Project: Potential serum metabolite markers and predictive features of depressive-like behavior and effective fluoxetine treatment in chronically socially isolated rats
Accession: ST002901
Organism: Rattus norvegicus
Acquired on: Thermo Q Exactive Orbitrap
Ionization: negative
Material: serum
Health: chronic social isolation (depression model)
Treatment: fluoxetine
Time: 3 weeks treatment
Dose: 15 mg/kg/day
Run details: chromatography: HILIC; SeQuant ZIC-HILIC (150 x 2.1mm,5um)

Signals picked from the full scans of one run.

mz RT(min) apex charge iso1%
229.953 7.98 2.0e4 - -
351.056 7.98 1.9e4 - -
119.036 8.03 4.0e5 - -
239.077 8.03 2.5e5 - -
258.056 8.03 2.3e5 - -
310.114 8.03 2.2e5 - -
118.905 8.03 2.0e5 - -
306.058 8.03 2.0e5 - -
274.003 8.03 1.9e5 - -
220.083 8.03 1.8e5 - -
178.881 8.03 1.3e5 - -
73.971 8.03 1.2e5 - -
230.997 8.03 8.6e4 - -
120.902 8.03 8.6e4 - -
180.880 8.03 6.4e4 - -
110.026 8.03 5.2e4 - -
94.982 8.03 5.1e4 - -
138.032 8.03 5.1e4 - -
160.898 8.03 5.1e4 - -
135.031 8.03 5.0e4 - -
162.895 8.03 4.6e4 - -
93.010 8.03 4.3e4 - -
138.021 8.03 4.0e4 - -
211.037 8.03 3.9e4 - -
204.125 8.03 3.7e4 - -
100.041 8.03 2.7e4 - -
185.119 8.03 2.7e4 - -
235.926 8.03 2.6e4 - -
159.870 8.03 2.6e4 - -
144.924 8.03 2.1e4 - -
126.021 8.03 2.0e4 - -
186.915 8.03 1.9e4 - -
194.083 8.03 1.8e4 - -
164.892 8.03 1.7e4 - -
121.006 8.03 1.6e4 - -
233.155 8.03 1.5e4 - -
80.975 8.03 1.4e4 - -
188.934 8.03 1.4e4 - -
160.062 8.03 1.3e4 - -
159.104 8.03 1.2e4 - -
92.035 8.09 5.6e5 - -
129.057 8.09 3.7e5 - -
265.093 8.09 3.5e5 1 11
231.932 8.09 2.6e5 - -
595.289 8.09 2.5e5 - -
134.866 8.09 2.5e5 - -
597.305 8.09 2.5e5 - -
450.262 8.09 1.9e5 - -
155.875 8.09 1.7e5 - -
160.041 8.09 1.6e5 - -
498.289 8.09 1.5e5 - -
585.304 8.09 1.2e5 - -
136.864 8.09 1.2e5 - -
157.873 8.09 7.8e4 - -
187.943 8.09 6.0e4 - -
304.013 8.09 5.7e4 - -
157.015 8.09 5.6e4 - -
255.233 8.09 5.5e4 - -
167.003 8.09 4.2e4 - -
188.950 8.09 4.1e4 - -
135.972 8.09 3.9e4 - -
163.909 8.09 2.8e4 - -
173.083 8.09 2.6e4 - -
142.052 8.09 2.5e4 - -
232.932 8.09 2.5e4 - -
430.032 8.09 2.4e4 - -
113.001 8.09 2.4e4 - -
138.861 8.09 2.1e4 - -
362.875 8.09 1.5e4 - -
201.023 8.09 1.5e4 - -
215.033 8.14 3.5e5 - -
171.115 8.14 3.0e5 - -
242.052 8.14 1.8e5 - -
285.061 8.14 1.5e5 - -
117.057 8.14 1.4e5 - -
217.030 8.14 1.1e5 - -
165.079 8.14 1.0e5 - -
313.093 8.14 7.4e4 - -
189.932 8.14 2.9e4 - -
204.030 8.14 2.4e4 - -
277.073 8.14 2.4e4 - -
89.011 8.14 2.3e4 - -
146.924 8.14 2.1e4 - -
190.929 8.20 2.0e5 - -
308.077 8.20 7.3e4 - -
102.950 8.20 2.1e4 - -
852.576 8.26 5.1e5 1 48
850.561 8.26 4.5e5 - -
195.052 8.26 1.7e5 - -
146.940 8.26 8.8e4 - -
71.014 8.32 2.0e5 - -
870.587 8.32 9.7e4 - -
164.072 8.32 7.4e4 - -
812.582 8.32 7.0e4 - -
433.114 8.32 4.5e4 - -
171.948 8.32 3.1e4 - -
816.576 8.37 1.6e5 1 49
89.177 8.37 1.6e5 - -
310.096 8.37 7.2e4 - -
60.476 8.37 4.4e4 - -
148.045 8.37 1.7e4 - -
60.475 8.37 1.2e4 - -
92.035 8.43 5.5e5 - -
255.072 8.43 2.7e5 - -
184.075 8.43 2.5e5 - -
522.284 8.43 2.3e5 1 26
524.299 8.43 1.9e5 1 37
788.545 8.43 1.8e5 1 59
774.530 8.43 1.6e5 1 51
776.545 8.43 1.1e5 - -
310.002 8.43 1.0e5 - -
238.039 8.43 6.8e4 - -
324.072 8.43 6.7e4 - -
792.533 8.43 5.1e4 1 54
191.057 8.43 4.0e4 - -
742.534 8.43 3.8e4 - -
520.267 8.48 5.5e5 1 26
344.135 8.48 5.1e5 1 18
101.025 8.48 5.1e5 - -
238.130 8.48 4.5e5 - -
846.587 8.48 1.5e5 1 56
842.555 8.48 9.8e4 - -
844.569 8.48 5.7e4 - -
138.032 8.48 2.7e4 - -
313.056 8.54 4.0e5 1 14
248.114 8.54 3.7e5 - -
144.104 8.54 3.1e5 - -
188.094 8.54 2.9e5 - -
764.582 8.54 1.7e5 - -
329.109 8.54 9.9e4 - -
382.100 8.54 3.1e4 - -
292.140 8.54 3.1e4 - -
78.986 8.54 1.5e4 - -
245.043 8.59 4.2e5 - -
285.082 8.59 3.5e5 - -
329.092 8.59 3.4e5 - -
143.036 8.59 3.2e5 1 8
132.869 8.59 3.0e5 - -
275.054 8.59 3.0e5 - -
239.077 8.59 2.6e5 - -
220.083 8.59 2.3e5 - -
272.062 8.59 1.8e5 - -
134.866 8.59 1.7e5 - -
247.040 8.59 1.5e5 - -
144.047 8.59 1.5e5 - -
335.073 8.59 1.3e5 - -
267.072 8.59 1.3e5 - -
157.099 8.59 1.1e5 - -
144.031 8.59 1.1e5 - -
172.026 8.59 5.2e4 - -
160.898 8.59 4.8e4 - -
297.083 8.59 3.4e4 - -
232.047 8.59 3.2e4 - -
433.236 8.59 3.0e4 - -
89.008 8.59 2.5e4 - -
140.011 8.64 4.8e5 - -
195.011 8.64 4.7e5 - -
310.151 8.64 3.0e5 - -
231.932 8.64 2.2e5 - -
401.078 8.64 1.4e5 - -
116.930 8.64 1.3e5 - -
182.997 8.64 1.1e5 - -
89.048 8.64 1.0e5 - -
161.010 8.64 1.0e5 - -
457.236 8.64 6.8e4 - -
152.987 8.64 4.9e4 - -
78.919 8.64 4.8e4 - -
135.972 8.64 4.3e4 - -
102.029 8.64 4.1e4 - -
100.935 8.64 2.8e4 - -
189.041 8.64 2.2e4 - -
86.000 8.70 2.3e5 - -
315.073 8.70 1.6e5 - -
89.003 8.70 1.3e5 - -
717.829 8.70 1.2e5 - -
230.997 8.70 1.0e5 - -
120.902 8.70 5.4e4 - -
240.979 8.70 5.3e4 - -
162.895 8.70 4.8e4 - -
208.055 8.70 4.4e4 - -
159.067 8.70 4.1e4 - -
103.005 8.70 3.7e4 - -
89.042 8.70 3.2e4 - -
84.991 8.70 3.1e4 - -
309.119 8.70 1.9e4 - -
82.030 8.70 1.9e4 - -
182.047 8.70 1.6e4 - -
89.022 8.75 5.1e5 - -
147.031 8.75 4.9e5 1 7
75.009 8.75 3.5e5 - -
117.021 8.75 2.8e5 - -
117.057 8.75 2.4e5 - -
299.098 8.75 1.4e5 - -
306.999 8.75 8.6e4 - -
178.881 8.75 8.5e4 - -
133.052 8.75 8.3e4 - -
89.034 8.75 8.2e4 - -
155.875 8.75 6.8e4 - -
308.996 8.75 6.3e4 - -
163.062 8.75 5.7e4 - -
